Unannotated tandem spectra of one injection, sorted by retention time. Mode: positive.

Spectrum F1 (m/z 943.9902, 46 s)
Product m/z	height
795.0198	73
872.6839	99
877.9040	110
943.9897	1000

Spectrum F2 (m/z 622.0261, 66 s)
Product m/z	height
226.9442	211
227.9564	229
248.9801	229
268.9221	239
393.9686	293
475.9857	183
477.9688	211
481.8910	165
490.8505	211
523.6327	220
548.8798	229
551.9166	239
558.0201	211
622.0295	1000

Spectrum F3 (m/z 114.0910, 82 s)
Product m/z	height
97.0976	175
114.0913	1000

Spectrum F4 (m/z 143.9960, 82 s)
Product m/z	height
84.9593	1000
99.0124	304
102.9729	342
107.0110	430
115.9647	165
120.9847	316
125.0949	405
126.9982	253

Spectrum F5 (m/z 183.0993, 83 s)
Product m/z	height
84.9702	42
97.9432	73
97.9727	70
113.9660	53
119.0864	75
125.1332	73
131.9605	50
141.9585	145
159.9707	251
160.9716	78
161.9662	95
165.0909	89
177.9828	53
183.0984	1000

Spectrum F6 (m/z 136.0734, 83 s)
Product m/z	height
82.8324	34
136.0717	1000

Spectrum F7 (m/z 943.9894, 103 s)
Product m/z	height
350.9522	92
488.7653	41
544.9904	31
613.9631	39
641.3069	68
813.1135	41
840.7266	70
870.3922	41
883.7150	24
922.6688	29
940.4779	51
940.9727	31
943.9911	1000

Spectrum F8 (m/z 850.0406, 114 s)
Product m/z	height
256.9709	252
319.9250	174
412.9471	244
431.9333	191
522.0154	235
522.8029	217
652.7496	235
655.9335	183
723.1262	183
790.3779	183
808.0016	1000
809.0242	322
809.9871	183
845.9600	252

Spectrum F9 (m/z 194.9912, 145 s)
Product m/z	height
91.9478	154
133.0839	410
133.1046	564
176.9717	743
176.9974	846
178.0609	487
189.8741	154
194.9930	1000

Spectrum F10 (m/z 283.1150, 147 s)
Product m/z	height
179.1092	91
179.1759	95
219.1400	55
223.1409	83
242.9178	79
248.9012	75
259.0249	95
264.8582	79
265.1467	59
281.2409	103
283.1154	1000

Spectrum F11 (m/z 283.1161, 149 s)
Product m/z	height
91.0581	1000
141.0898	584
185.1778	611
227.8868	556
230.9273	889
239.1150	444
264.1230	528
264.9165	778
265.1411	500
266.1399	472
281.1407	695
281.1974	611

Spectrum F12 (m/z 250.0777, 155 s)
Product m/z	height
115.1125	286
152.9877	188
163.0373	241
166.0567	250
167.1029	196
177.0020	241
177.1477	214
184.0630	375
185.0477	295
191.0666	214
219.0191	303
223.0724	250
237.0421	268
250.0775	1000

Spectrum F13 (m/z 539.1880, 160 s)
Product m/z	height
95.0110	260
176.0442	286
287.0112	244
291.0299	193
295.1552	302
305.0944	185
308.8592	260
318.9001	235
347.1385	277
461.4087	311
485.7759	202
490.7881	235
510.0367	386
539.1886	1000

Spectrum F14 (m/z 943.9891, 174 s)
Product m/z	height
85.0291	114
185.1158	99
425.4815	92
435.0608	135
486.5406	132
487.1250	95
508.0065	99
532.1248	117
597.2476	95
634.8986	92
678.0597	99
805.9127	154
940.9858	132
943.9968	1000

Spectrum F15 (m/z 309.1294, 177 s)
Product m/z	height
89.0606	259
101.0578	182
115.0998	161
137.0763	175
167.1287	189
170.0584	168
213.0046	168
249.1087	189
270.9078	161
283.0741	210
291.0538	189
291.1183	154
296.0592	308
309.1301	1000

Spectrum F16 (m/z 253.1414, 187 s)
Product m/z	height
110.0585	545
111.1203	345
183.9091	345
197.0141	182
198.9307	364
211.0935	509
211.1138	255
212.0897	454
216.9405	400
217.1987	200
234.9563	1000
235.9447	327
245.0705	382
251.3169	382

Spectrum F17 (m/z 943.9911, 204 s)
Product m/z	height
395.4832	168
399.4853	107
443.1556	97
473.2471	117
571.1403	97
657.8063	102
659.2372	117
672.7690	97
728.1685	194
794.2285	112
810.6160	128
847.8836	107
941.4604	117
943.9957	1000

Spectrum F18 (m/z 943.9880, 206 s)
Product m/z	height
81.0729	180
272.0826	295
303.2191	205
353.0484	213
372.8242	164
377.4411	303
453.1603	172
563.4429	262
627.2241	205
692.6255	172
754.7943	213
772.1603	172
919.0312	229
943.9888	1000

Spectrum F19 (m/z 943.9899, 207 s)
Product m/z	height
167.0697	165
351.1728	107
429.8925	107
480.4759	161
529.7939	121
621.9392	170
727.5148	156
769.9049	103
773.3790	143
842.6575	116
859.4062	125
864.1943	121
901.9664	116
944.0010	1000

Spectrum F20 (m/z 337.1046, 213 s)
Product m/z	height
193.9902	139
195.1124	188
243.1228	221
249.0647	221
257.0573	172
260.9352	197
291.1727	320
295.2613	156
310.9171	213
318.0969	164
318.1893	229
335.1823	188
335.3048	156
337.1054	1000

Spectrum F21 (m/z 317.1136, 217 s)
Product m/z	height
87.0442	144
107.0487	380
115.0421	162
125.9968	166
137.0156	170
153.0247	175
159.0019	275
170.0583	179
176.0363	183
185.0335	205
190.8740	157
194.0506	218
200.9808	183
317.1135	1000

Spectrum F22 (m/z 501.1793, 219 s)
Product m/z	height
162.9762	214
168.0670	214
257.0474	189
271.0813	182
289.0896	189
303.0904	201
344.0248	201
410.9502	195
415.1919	233
423.0645	170
441.1494	1000
448.7826	176
451.4951	170
481.0118	214

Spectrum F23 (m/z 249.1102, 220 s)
Product m/z	height
110.1043	59
169.0106	117
173.0945	127
176.8986	107
213.1264	146
221.0573	146
227.9499	88
228.0491	117
231.0634	171
232.9622	88
249.1066	1000

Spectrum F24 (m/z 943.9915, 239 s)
Product m/z	height
307.0667	120
375.0771	111
377.1163	133
379.1145	129
412.0053	111
428.0939	93
465.2802	102
509.5067	151
554.4271	129
557.1595	120
611.3413	102
796.5271	120
907.1948	107
943.9987	1000

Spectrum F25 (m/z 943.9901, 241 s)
Product m/z	height
327.1278	231
384.9494	231
622.0386	248
657.8182	273
716.4758	222
732.8316	222
831.5201	265
843.7505	248
847.0278	231
854.1542	265
915.4255	470
939.0630	239
940.0458	308
943.9991	1000

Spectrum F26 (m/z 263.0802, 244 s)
Product m/z	height
101.0620	121
113.0580	117
181.0551	105
183.0731	121
201.0790	96
209.0474	138
222.0360	92
225.0373	88
243.0921	88
245.0663	146
245.1270	121
246.0882	100
247.0076	109
263.0830	1000

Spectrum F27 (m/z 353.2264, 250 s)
Product m/z	height
184.8987	806
213.8714	742
259.0501	871
304.9933	903
309.1425	548
316.1674	516
317.8623	1000
319.0564	710
327.0994	774
330.9320	677
332.9784	774
335.2243	710
337.8950	677
351.2019	742

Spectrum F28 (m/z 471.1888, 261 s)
Product m/z	height
170.1103	371
209.0499	700
227.0589	729
245.0729	557
246.0746	414
253.1481	514
263.0852	529
283.1612	386
287.0585	443
301.0970	829
319.1051	729
371.0111	400
430.2717	386
471.1903	1000

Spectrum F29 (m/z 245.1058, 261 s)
Product m/z	height
163.1162	228
171.1065	184
227.0580	167
231.0302	316
236.0395	316
236.1008	1000
238.1000	272
245.1079	158

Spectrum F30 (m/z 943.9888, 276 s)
Product m/z	height
163.0705	175
199.1892	190
235.0279	145
285.0915	160
426.7760	145
435.1102	155
558.6548	120
641.1253	180
670.6432	145
787.2629	155
796.8805	130
879.9066	140
904.2752	140
943.9956	1000

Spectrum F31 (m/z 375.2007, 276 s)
Product m/z	height
113.0600	1000
115.0571	152
232.1668	159
235.1317	96
259.9807	119
275.0668	89
281.1041	85
282.8665	100
293.8669	122
308.9063	93
327.8853	93
345.2415	141
345.3784	89
345.9041	115

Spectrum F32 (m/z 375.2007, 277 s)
Product m/z	height
113.0410	209
113.0602	1000
114.0550	279
114.1000	233
146.8460	47
217.0697	132
292.8403	209
302.8620	194
330.8454	147
352.1359	186
354.9030	132
373.2012	186
373.2395	233

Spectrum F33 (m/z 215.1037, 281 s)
Product m/z	height
105.0550	550
105.1435	250
106.0570	250
123.0678	192
139.0841	292
149.9438	183
176.0813	217
189.9727	133
199.0684	250
215.1038	1000

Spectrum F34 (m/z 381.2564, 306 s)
Product m/z	height
219.1195	368
239.0598	228
266.9660	254
291.2713	175
338.2505	167
339.2108	263
345.1527	254
363.0377	175
363.1932	167
379.1802	202
379.2616	149
381.2593	1000

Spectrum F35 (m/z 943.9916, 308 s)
Product m/z	height
440.4102	137
442.9297	137
465.2197	171
602.7250	137
625.6339	166
662.0685	137
671.3964	223
722.6448	183
765.7541	137
852.8557	177
916.0509	154
919.7676	160
926.3444	171
943.9890	1000

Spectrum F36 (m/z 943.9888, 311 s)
Product m/z	height
312.9609	244
380.8419	202
519.0991	302
527.2846	210
531.2889	193
561.3557	202
562.8713	210
669.3653	244
701.5272	219
706.9495	227
741.4170	202
749.9766	311
941.5082	219
943.9948	1000

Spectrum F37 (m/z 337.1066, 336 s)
Product m/z	height
243.8689	326
245.1550	178
255.9540	47
273.7112	70
300.8693	240
309.8754	240
310.9034	147
317.8665	194
335.1885	209
337.1016	1000

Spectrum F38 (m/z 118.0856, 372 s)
Product m/z	height
101.0020	344
118.0872	1000

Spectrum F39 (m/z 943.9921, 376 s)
Product m/z	height
214.1134	114
267.1970	123
386.1336	123
563.7593	102
595.1559	102
622.6983	93
645.3577	110
719.4200	119
843.1187	106
843.7260	106
848.9053	114
917.5642	127
940.4838	97
943.9995	1000

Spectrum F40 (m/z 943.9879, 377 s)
Product m/z	height
271.1635	153
275.1823	126
285.2091	126
318.0898	126
497.3438	116
519.3119	105
645.4235	174
655.6176	184
755.0182	100
770.8710	100
787.2907	147
791.2406	147
878.0820	142
943.9912	1000

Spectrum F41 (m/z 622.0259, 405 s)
Product m/z	height
147.0778	192
184.9938	178
244.9211	185
252.0911	233
270.9178	192
325.1363	226
332.9243	164
420.2354	233
425.3539	171
437.2399	192
540.0090	178
581.3331	199
619.4347	1000
620.4649	219

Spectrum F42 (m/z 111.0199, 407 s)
Product m/z	height
88.0037	361
88.0244	1000
89.0023	750
98.9607	750
100.0075	806
109.0181	861

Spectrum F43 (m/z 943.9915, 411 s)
Product m/z	height
234.1559	163
397.2246	241
415.1848	213
481.3275	192
481.9874	192
774.9636	192
814.7281	192
824.7917	213
828.9205	170
886.3525	177
907.2011	248
932.1429	206
941.0166	199
944.0020	1000

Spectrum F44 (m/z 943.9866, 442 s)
Product m/z	height
261.1703	145
281.2346	248
380.0728	145
396.8355	273
597.8267	137
627.2642	162
646.7048	162
647.5660	231
683.9633	248
685.8864	188
848.5638	197
919.9796	145
941.5782	137
943.9962	1000

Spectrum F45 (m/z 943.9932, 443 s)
Product m/z	height
295.0084	198
349.1974	126
390.8520	162
461.2637	108
479.3020	132
617.4026	180
643.1947	126
738.4158	108
746.5881	120
809.1267	180
809.4213	108
852.4838	108
940.5150	114
943.9918	1000

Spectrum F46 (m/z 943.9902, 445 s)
Product m/z	height
173.0974	203
405.2461	130
407.2249	138
594.6948	211
601.3227	219
737.1553	179
842.0958	203
843.5817	163
877.7579	130
888.5110	122
890.5364	138
903.8683	122
939.6660	130
943.9980	1000

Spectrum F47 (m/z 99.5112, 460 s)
Product m/z	height
90.5260	744
96.5079	1000
99.5135	846

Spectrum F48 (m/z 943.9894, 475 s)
Product m/z	height
165.0423	156
342.8519	163
447.2744	88
646.3909	136
735.0648	109
739.7751	102
748.9246	197
773.5060	88
795.8698	150
924.6246	68
939.3615	136
941.2424	68
943.9907	1000

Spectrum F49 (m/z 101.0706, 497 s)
Product m/z	height
89.0042	446
101.0728	1000

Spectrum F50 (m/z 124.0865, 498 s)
Product m/z	height
106.9449	48
124.0883	1000

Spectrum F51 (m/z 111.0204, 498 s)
Product m/z	height
83.9946	211
89.0004	658
91.0087	1000

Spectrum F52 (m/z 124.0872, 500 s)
Product m/z	height
124.0879	1000
124.1105	200

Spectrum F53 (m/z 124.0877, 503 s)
Product m/z	height
123.0900	221
124.0868	1000

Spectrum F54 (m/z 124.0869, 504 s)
Product m/z	height
123.0943	190
124.0374	167
124.0880	1000
124.2548	83

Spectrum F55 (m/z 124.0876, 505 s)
Product m/z	height
82.9448	90
124.0873	1000

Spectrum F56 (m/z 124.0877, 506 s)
Product m/z	height
123.0885	266
123.9663	218
124.0863	1000
124.1094	202

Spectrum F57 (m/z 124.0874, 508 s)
Product m/z	height
121.4450	51
124.0881	1000

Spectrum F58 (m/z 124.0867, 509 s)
Product m/z	height
123.0944	122
124.0880	1000

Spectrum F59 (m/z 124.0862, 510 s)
Product m/z	height
123.0434	96
123.0765	179
124.0409	199
124.0866	1000

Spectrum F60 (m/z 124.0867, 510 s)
Product m/z	height
123.0901	159
124.0396	132
124.0860	1000
124.1190	291

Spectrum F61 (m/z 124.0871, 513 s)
Product m/z	height
123.0855	199
124.0374	60
124.0879	1000
124.1372	133

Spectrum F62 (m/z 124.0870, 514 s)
Product m/z	height
87.9852	161
124.0874	1000

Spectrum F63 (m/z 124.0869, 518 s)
Product m/z	height
83.0646	150
124.0860	1000

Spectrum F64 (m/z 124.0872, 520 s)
Product m/z	height
123.0932	316
123.3463	98
124.0373	121
124.0877	1000
124.2148	115

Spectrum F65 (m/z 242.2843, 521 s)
Product m/z	height
241.1490	76
241.1830	112
242.2419	117
242.2840	1000

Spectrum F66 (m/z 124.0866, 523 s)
Product m/z	height
84.0805	96
124.0874	1000

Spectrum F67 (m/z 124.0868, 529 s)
Product m/z	height
98.7845	95
124.0872	1000

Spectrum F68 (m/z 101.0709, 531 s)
Product m/z	height
100.1150	220
101.0337	283
101.0714	1000

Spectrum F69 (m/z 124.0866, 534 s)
Product m/z	height
123.0873	86
124.0871	1000
124.1260	108

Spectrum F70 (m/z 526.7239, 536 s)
Product m/z	height
188.9036	197
190.9002	1000
191.9029	350
192.9015	205
232.0665	239
239.1427	171
241.1425	179
326.1205	222
342.7738	205
344.2243	256
350.9295	137
359.1433	248
370.7233	154
420.3777	162

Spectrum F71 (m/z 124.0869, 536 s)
Product m/z	height
123.0922	57
124.0332	118
124.0612	78
124.0877	1000

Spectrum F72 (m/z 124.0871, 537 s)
Product m/z	height
106.0531	193
124.0868	1000

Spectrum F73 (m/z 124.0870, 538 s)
Product m/z	height
123.0935	338
124.0353	63
124.0874	1000
124.1084	94

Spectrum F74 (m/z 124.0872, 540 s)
Product m/z	height
107.0665	112
124.0867	1000

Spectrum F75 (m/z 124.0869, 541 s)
Product m/z	height
105.9547	73
124.0867	1000

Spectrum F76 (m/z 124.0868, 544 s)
Product m/z	height
123.0655	85
123.0922	77
123.9685	85
124.0350	141
124.0880	1000
124.1637	42

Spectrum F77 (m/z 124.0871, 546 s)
Product m/z	height
123.0787	63
123.0943	211
123.8621	42
124.0377	75
124.0877	1000
124.1304	73

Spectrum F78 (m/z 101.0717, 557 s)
Product m/z	height
100.5220	231
101.0706	1000
101.1239	179

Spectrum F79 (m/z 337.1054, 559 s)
Product m/z	height
117.0741	239
190.9048	275
210.8713	183
302.7898	174
335.1415	220
335.1707	239
337.1098	1000

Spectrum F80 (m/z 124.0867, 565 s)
Product m/z	height
92.8666	91
124.0873	1000

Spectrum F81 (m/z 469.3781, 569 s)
Product m/z	height
174.9361	177
231.1936	125
262.8299	44
284.8222	154
287.1761	206
296.9573	228
300.1023	154
302.9690	221
328.6932	44
352.7972	88
380.8607	154
441.3338	162
464.8197	96
469.3757	1000

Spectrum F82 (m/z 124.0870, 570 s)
Product m/z	height
93.9618	107
124.0868	1000

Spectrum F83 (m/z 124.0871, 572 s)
Product m/z	height
123.0763	52
123.0921	323
123.9634	74
124.0348	80
124.0864	1000

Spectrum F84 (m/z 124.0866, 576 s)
Product m/z	height
123.0501	64
123.0722	60
123.0938	145
123.1230	39
123.8511	54
124.0349	58
124.0617	64
124.0875	1000

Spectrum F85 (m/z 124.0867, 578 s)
Product m/z	height
123.0902	205
124.0219	68
124.0409	92
124.0869	1000

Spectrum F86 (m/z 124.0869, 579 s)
Product m/z	height
123.0939	198
123.1186	119
124.0881	1000
124.1194	130
124.1682	108

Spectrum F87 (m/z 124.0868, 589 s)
Product m/z	height
107.0643	110
124.0865	1000

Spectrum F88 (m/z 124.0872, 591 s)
Product m/z	height
123.0897	85
123.9506	64
124.0338	117
124.0867	1000

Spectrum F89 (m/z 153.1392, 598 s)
Product m/z	height
112.0816	189
153.1397	1000

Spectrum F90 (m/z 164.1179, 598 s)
Product m/z	height
123.0878	629
126.0930	387
147.0657	468
148.0905	1000
164.1185	645

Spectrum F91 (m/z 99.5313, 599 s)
Product m/z	height
74.9357	230
78.9992	487
79.0169	406
88.0076	1000
88.0225	581
91.0310	581
92.9532	473
97.0175	392
97.0309	541
98.0072	487

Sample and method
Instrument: maXis
Method: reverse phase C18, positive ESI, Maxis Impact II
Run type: blank
Project: Lululemon clothes study
Tags: clothes, beauty
Accession: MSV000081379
